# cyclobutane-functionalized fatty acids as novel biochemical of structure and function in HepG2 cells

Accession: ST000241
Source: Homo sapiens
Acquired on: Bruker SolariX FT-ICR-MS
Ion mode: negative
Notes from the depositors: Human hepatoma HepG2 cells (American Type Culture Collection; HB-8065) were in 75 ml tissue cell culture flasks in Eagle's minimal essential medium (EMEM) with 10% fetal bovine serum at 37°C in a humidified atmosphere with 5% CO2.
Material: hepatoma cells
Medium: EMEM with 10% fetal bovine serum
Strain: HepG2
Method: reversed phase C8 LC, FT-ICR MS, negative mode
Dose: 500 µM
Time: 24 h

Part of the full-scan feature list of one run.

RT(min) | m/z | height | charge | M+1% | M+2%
42.34 | 276.203 | 5.3e4 | - | - | -
42.37 | 896.537 | 9.1e4 | - | - | -
42.39 | 766.520 | 1.3e5 | - | - | -
42.40 | 749.563 | 1.5e5 | - | - | -
42.40 | 804.557 | 1.2e5 | - | - | -
42.40 | 650.100 | 6.3e4 | - | - | -
42.43 | 981.098 | 1.5e5 | - | - | -
42.43 | 1424.901 | 1.4e5 | - | - | -
42.45 | 807.574 | 1.6e5 | - | - | -
42.51 | 830.558 | 1.3e5 | - | - | -
42.57 | 459.196 | 1.3e5 | - | - | -
42.64 | 844.509 | 1.2e5 | - | - | -
42.64 | 1024.760 | 1.1e5 | - | - | -
42.66 | 1423.895 | 1.2e5 | - | - | -
42.70 | 1425.906 | 1.3e5 | - | - | -
42.74 | 778.531 | 1.2e5 | - | - | -
42.77 | 513.055 | 8.4e4 | - | - | -
42.79 | 1452.928 | 1.6e5 | - | - | -
42.83 | 981.096 | 1.2e5 | - | - | -
42.86 | 1399.894 | 1.1e5 | - | - | -
42.89 | 804.558 | 1.1e5 | - | - | -
42.91 | 766.520 | 9.6e4 | - | - | -
42.92 | 459.196 | 9.3e4 | - | - | -
42.97 | 223.036 | 5.5e4 | - | - | -
43.01 | 764.504 | 7.8e4 | - | - | -
43.03 | 804.542 | 8.9e4 | - | - | -
43.04 | 778.530 | 1.1e5 | - | - | -
43.04 | 833.587 | 8.9e4 | - | - | -
43.07 | 459.196 | 7.5e4 | - | - | -
43.09 | 804.557 | 1.2e5 | - | - | -
43.10 | 845.542 | 8.9e4 | - | - | -
43.12 | 830.558 | 1.3e5 | - | - | -
43.21 | 749.563 | 1.3e5 | - | - | -
43.21 | 833.588 | 1.2e5 | - | - | -
43.21 | 858.655 | 1.1e5 | - | - | -
43.31 | 1400.902 | 1.5e5 | - | - | -
43.31 | 807.574 | 1.4e5 | - | - | -
43.33 | 1050.773 | 1.1e5 | - | - | -
43.36 | 870.523 | 8.7e4 | - | - | -
43.37 | 1371.870 | 1.5e5 | - | - | -
43.46 | 804.543 | 7.9e4 | - | - | -
43.48 | 981.097 | 1.6e5 | - | - | -
43.51 | 459.196 | 1.3e5 | - | - | -
43.51 | 751.515 | 9.8e4 | - | - | -
43.54 | 669.057 | 8.6e4 | - | - | -
43.64 | 1025.763 | 1.2e5 | - | - | -
43.70 | 650.601 | 7.0e4 | - | - | -
43.72 | 804.557 | 1.1e5 | - | - | -
43.73 | 833.588 | 1.1e5 | - | - | -
43.75 | 751.514 | 1.1e5 | - | - | -
43.75 | 649.633 | 8.5e4 | - | - | -
43.76 | 819.526 | 1.1e5 | - | - | -
43.78 | 858.655 | 1.0e5 | - | - | -
43.82 | 830.560 | 1.1e5 | - | - | -
43.82 | 845.543 | 1.1e5 | - | - | -
43.85 | 1401.907 | 1.3e5 | - | - | -
43.88 | 844.509 | 1.0e5 | - | - | -
43.92 | 896.535 | 9.5e4 | - | - | -
43.94 | 870.522 | 1.1e5 | - | - | -
43.95 | 749.564 | 1.3e5 | - | - | -
43.95 | 1428.915 | 9.8e4 | - | - | -
44.01 | 1025.763 | 1.4e5 | - | - | -
44.07 | 1453.933 | 1.8e5 | - | - | -
44.07 | 766.520 | 9.1e4 | - | - | -
44.07 | 459.196 | 7.5e4 | - | - | -
44.09 | 778.530 | 8.4e4 | - | - | -
44.16 | 857.651 | 1.8e5 | - | - | -
44.16 | 981.097 | 9.8e4 | - | - | -
44.19 | 844.509 | 9.9e4 | - | - | -
44.27 | 766.521 | 8.7e4 | - | - | -
44.30 | 459.196 | 8.7e4 | - | - | -
44.36 | 778.530 | 1.2e5 | - | - | -
44.46 | 742.521 | 8.3e4 | - | - | -
44.48 | 833.588 | 1.2e5 | - | - | -
44.49 | 1428.920 | 1.2e5 | - | - | -
44.51 | 870.522 | 1.2e5 | - | - | -
44.52 | 804.558 | 1.1e5 | - | - | -
44.55 | 766.520 | 1.2e5 | - | - | -
44.55 | 669.057 | 8.6e4 | - | - | -
44.58 | 1025.763 | 1.5e5 | - | - | -
44.60 | 459.196 | 7.3e4 | - | - | -
44.63 | 981.097 | 1.4e5 | - | - | -
44.63 | 844.509 | 1.3e5 | - | - | -
44.75 | 804.557 | 9.6e4 | - | - | -
44.78 | 1447.894 | 1.2e5 | 1 | 74 | -
44.78 | 858.653 | 8.2e4 | - | - | -
44.79 | 749.563 | 1.1e5 | - | - | -
44.81 | 805.559 | 9.9e4 | - | - | -
44.84 | 830.558 | 1.4e5 | - | - | -
44.84 | 896.538 | 8.7e4 | - | - | -
44.87 | 870.521 | 8.3e4 | - | - | -
44.91 | 804.543 | 9.2e4 | - | - | -
44.96 | 778.531 | 9.9e4 | - | - | -
44.98 | 1025.763 | 9.7e4 | - | - | -
45.00 | 669.057 | 9.5e4 | - | - | -
45.03 | 766.520 | 9.5e4 | - | - | -
45.10 | 1453.930 | 1.3e5 | - | - | -
45.12 | 1447.894 | 1.3e5 | - | - | -
45.16 | 747.548 | 7.6e4 | - | - | -
45.25 | 749.563 | 1.3e5 | - | - | -
